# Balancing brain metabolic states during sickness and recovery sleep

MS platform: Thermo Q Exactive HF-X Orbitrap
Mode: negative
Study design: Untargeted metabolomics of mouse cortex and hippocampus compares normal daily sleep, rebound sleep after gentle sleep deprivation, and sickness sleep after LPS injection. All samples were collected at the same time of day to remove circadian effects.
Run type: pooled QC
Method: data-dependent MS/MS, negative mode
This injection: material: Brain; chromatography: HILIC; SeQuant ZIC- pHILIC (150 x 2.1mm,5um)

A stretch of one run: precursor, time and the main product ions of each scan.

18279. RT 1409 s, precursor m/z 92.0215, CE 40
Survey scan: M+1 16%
	59.9669 6
	60.9665 9
	65.0143 10
	74.9907 29
	75.9901 100
	75.9942 15
	92.0211 12

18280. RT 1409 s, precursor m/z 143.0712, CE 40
	99.9257 100
	143.0717 37

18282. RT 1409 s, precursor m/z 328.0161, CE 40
	51.2973 3
	52.3604 3
	69.1488 4
	94.5492 4
	99.9256 5
	116.9283 100
	245.9283 3
	293.4348 4

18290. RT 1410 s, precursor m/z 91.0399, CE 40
	59.9671 6
	74.9907 100

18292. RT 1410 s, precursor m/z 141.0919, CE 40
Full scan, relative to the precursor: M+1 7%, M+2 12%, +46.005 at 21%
	115.9341 16
	141.0920 100

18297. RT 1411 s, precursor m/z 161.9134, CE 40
	115.9205 100
	161.9136 15

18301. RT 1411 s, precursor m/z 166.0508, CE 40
	68.9957 6
	79.9572 57
	80.9651 3
	150.0097 2
	166.0540 100

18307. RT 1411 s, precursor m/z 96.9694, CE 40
	78.9589 100
	96.9696 18

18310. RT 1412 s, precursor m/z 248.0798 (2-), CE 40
	79.9573 6
	92.2734 3
	118.1566 3
	123.1772 3
	153.7624 3
	176.9939 4
	184.0015 69
	184.5044 11
	191.0115 4
	233.3658 4
	248.0797 100
	255.6930 3

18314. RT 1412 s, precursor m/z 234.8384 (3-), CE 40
	99.9259 3
	143.8061 3
	177.0918 9
	178.0997 4
	190.8488 77
	205.1235 3
	208.8592 20
	216.8614 4
	220.1469 100
	234.8416 3

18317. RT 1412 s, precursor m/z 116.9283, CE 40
	100.9257 100

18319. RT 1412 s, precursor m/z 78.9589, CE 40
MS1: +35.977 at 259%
	78.9188 4
	78.9589 100

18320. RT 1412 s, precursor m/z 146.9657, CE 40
	54.0526 9
	61.9881 100
	62.9446 8

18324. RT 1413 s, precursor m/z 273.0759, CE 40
	61.9882 38
	99.9257 4
	116.9285 100

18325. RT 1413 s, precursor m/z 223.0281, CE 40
	74.9906 17
	78.9585 4
	93.0014 3
	95.0597 2
	116.9281 5
	149.0093 11
	165.0676 3
	180.8996 4
	206.9981 5
	223.0283 100

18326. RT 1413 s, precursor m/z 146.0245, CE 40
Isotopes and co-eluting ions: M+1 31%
	61.9880 12
	69.0589 4
	118.0293 3
	146.0247 100

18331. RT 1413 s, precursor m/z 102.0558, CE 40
	61.9883 25
	73.0293 26
	100.0399 9
	102.0559 100

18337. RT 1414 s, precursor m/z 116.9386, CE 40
	99.9257 100

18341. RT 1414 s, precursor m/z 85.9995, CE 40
	65.8885 2
	85.9995 100

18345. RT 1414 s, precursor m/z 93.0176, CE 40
	65.0395 27
	73.0115 53
	74.9906 100
	76.9875 56

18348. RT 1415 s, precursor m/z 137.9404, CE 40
	108.0215 100
	111.9374 22
	137.9404 10

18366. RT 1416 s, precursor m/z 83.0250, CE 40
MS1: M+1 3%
	55.0185 5
	83.0250 100

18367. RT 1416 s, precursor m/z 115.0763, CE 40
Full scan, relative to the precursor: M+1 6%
	99.9257 100

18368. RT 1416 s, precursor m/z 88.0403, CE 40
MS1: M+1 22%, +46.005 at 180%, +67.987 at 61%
	62.7334 12
	85.1276 12
	88.0403 100

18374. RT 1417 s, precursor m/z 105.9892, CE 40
	59.9963 100
	64.0191 7
	65.0144 6
	78.9589 84
	105.9895 11

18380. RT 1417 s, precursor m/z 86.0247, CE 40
	85.9995 100
	86.0246 8
	86.0326 4
	86.0613 5

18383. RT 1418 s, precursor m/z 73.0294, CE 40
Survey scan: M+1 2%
	61.9594 1
	73.0294 100

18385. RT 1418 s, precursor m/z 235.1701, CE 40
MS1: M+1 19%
	177.0925 6
	178.0995 5
	190.8483 30
	205.1236 10
	208.8594 6
	220.1466 100
	232.7608 3
	235.1696 13

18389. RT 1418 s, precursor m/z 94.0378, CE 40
	66.0349 10
	76.9699 65
	94.0377 100

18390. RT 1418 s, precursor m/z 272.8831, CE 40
	61.9881 23
	99.9258 4
	116.9284 100
	272.8833 19

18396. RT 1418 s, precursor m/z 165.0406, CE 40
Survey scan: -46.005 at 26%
	74.9906 8
	79.9573 37
	91.0221 4
	121.0294 20
	149.0094 100
	165.0408 20

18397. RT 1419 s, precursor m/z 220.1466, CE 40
	55.0361 1
	55.0389 1
	55.0441 2
	55.0468 1
	116.9283 3
	148.0528 5
	202.8521 2
	205.1231 31
	220.1470 100

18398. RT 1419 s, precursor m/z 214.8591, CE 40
	114.9339 40
	116.9284 34
	197.8564 100
	214.8590 64

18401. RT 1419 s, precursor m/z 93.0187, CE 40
	65.0395 32
	73.0115 53
	74.9907 100
	76.9874 63

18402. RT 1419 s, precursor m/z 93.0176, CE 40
	65.0396 29
	73.0114 63
	74.9907 100
	76.9875 64

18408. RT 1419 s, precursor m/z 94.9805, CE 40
	77.9695 100
	78.9590 23

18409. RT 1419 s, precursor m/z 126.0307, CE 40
	55.0299 19
	126.0306 100

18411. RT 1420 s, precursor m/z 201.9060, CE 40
	99.9255 5
	116.9284 100

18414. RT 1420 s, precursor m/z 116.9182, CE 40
	99.9257 100

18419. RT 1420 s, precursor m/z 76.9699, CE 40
	59.9670 1
	59.9850 5
	61.9639 1
	76.9699 100

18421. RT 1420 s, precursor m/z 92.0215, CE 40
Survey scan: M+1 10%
	59.9671 6
	60.9665 8
	65.0142 9
	74.9906 31
	75.9901 100
	75.9943 15
	92.0212 11

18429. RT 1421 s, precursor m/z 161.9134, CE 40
	115.9205 100
	161.9136 17

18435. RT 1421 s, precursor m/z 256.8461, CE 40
	99.9258 4
	116.9284 100

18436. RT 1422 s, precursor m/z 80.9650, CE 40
	62.9640 5
	78.9589 100
	80.9652 76

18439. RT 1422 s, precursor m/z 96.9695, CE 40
	78.9589 100
	96.9695 19

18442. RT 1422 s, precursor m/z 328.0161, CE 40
	69.0314 3
	99.9259 4
	116.9284 100
	128.1475 3
	231.1317 6

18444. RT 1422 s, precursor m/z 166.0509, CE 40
	68.9956 6
	79.9572 55
	80.9651 3
	150.0097 2
	166.0541 100

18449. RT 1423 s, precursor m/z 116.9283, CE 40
	100.9258 100

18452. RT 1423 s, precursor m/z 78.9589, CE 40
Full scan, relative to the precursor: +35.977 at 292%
	78.9188 5
	78.9590 100

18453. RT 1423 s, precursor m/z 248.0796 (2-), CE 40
	52.0004 4
	57.5789 3
	59.9977 3
	79.9571 6
	106.6076 4
	176.9937 8
	184.0016 100
	184.5045 13
	217.2089 3
	232.3874 6
	248.0798 99

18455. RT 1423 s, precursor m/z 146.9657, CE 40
	59.0125 8
	61.9881 100
	82.8958 9

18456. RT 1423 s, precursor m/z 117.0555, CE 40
	99.9256 100

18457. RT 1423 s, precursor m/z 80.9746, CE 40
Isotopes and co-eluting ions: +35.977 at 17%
	62.9639 6
	78.9589 100
	80.9745 97

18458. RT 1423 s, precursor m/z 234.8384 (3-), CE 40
	177.0922 6
	178.1000 4
	190.8488 69
	208.8594 18
	220.1222 5
	220.1468 100

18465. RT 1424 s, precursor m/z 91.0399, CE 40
	59.9671 5
	74.9906 100

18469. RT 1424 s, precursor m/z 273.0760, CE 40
	61.9881 31
	116.9284 100

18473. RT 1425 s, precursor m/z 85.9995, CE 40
	85.9996 100
	86.0245 6
	86.0324 4
	86.0609 4

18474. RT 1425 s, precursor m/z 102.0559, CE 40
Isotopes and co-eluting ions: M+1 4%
	61.9881 25
	73.0295 31
	102.0559 100

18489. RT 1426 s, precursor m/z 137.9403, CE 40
	91.0186 4
	92.0264 3
	108.0216 100
	111.9375 22
	137.9406 10

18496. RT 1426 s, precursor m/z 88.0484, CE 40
	67.9984 13
	68.9490 14
	88.0482 100

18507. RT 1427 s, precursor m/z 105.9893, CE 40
	59.9963 100
	64.0191 26
	65.0144 26
	78.9590 94
	105.9893 15

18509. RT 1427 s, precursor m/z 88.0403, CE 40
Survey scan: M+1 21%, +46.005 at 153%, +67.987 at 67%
	83.1140 10
	88.0403 100

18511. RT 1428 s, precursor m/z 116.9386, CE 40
	99.9257 100
